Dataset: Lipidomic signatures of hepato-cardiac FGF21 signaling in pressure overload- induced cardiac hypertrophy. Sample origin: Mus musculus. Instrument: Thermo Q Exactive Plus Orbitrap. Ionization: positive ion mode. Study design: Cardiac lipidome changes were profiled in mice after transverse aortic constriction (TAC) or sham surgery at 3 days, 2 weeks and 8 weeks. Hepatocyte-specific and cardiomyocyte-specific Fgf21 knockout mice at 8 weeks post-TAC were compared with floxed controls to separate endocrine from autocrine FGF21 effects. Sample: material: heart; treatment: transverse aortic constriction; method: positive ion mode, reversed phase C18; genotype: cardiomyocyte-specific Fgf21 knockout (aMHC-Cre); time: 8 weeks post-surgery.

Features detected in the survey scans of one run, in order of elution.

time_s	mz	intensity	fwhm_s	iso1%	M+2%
226	241.1659	4.6e5	32	-	-
226	267.2292	4.1e5	24	-	-
230	198.1967	3.9e5	13	-	-
232	282.2176	4.8e5	226	-	-
232	259.1654	4.2e5	39	-	-
232	193.0974	4.1e5	22	-	-
234	283.2016	5.3e5	241	-	-
236	281.2223	5.2e5	297	-	-
236	211.1555	4.3e5	56	-	-
236	263.1391	3.7e5	12	-	-
238	304.2020	5.5e5	62	-	-
238	157.0973	4.4e5	43	-	-
238	319.2606	4.1e5	7	-	-
241	202.1189	5.7e5	97	-	-
241	280.2383	3.8e5	22	-	-
241	279.1816	3.8e5	9	-	-
243	543.3836	4.8e5	32	-	-
243	705.5201	3.8e5	15	-	-
245	280.2212	4.2e5	25	-	-
249	152.1436	5.5e5	315	-	-
249	267.2293	3.8e5	28	-	-
251	228.1345	4.9e5	58	-	-
251	233.1287	4.7e5	34	-	-
251	221.2015	4.0e5	24	-	-
253	294.1812	5.2e5	307	-	-
253	262.1551	5.0e5	34	-	-
253	178.1076	5.0e5	191	-	-
253	152.1265	4.6e5	228	-	-
255	289.2023	5.9e5	334	-	-
255	307.2016	4.6e5	106	-	-
255	319.2493	4.6e5	112	-	-
255	236.2122	3.9e5	38	-	-
256	253.2386	5.3e5	300	-	-
256	253.2104	4.7e5	271	-	-
256	211.1556	3.9e5	32	-	-
258	279.1704	6.6e5	349	-	-
258	265.1660	4.5e5	19	-	-
258	170.1372	4.1e5	23	-	-
258	188.1648	4.1e5	43	-	-
258	241.1660	4.0e5	11	-	-
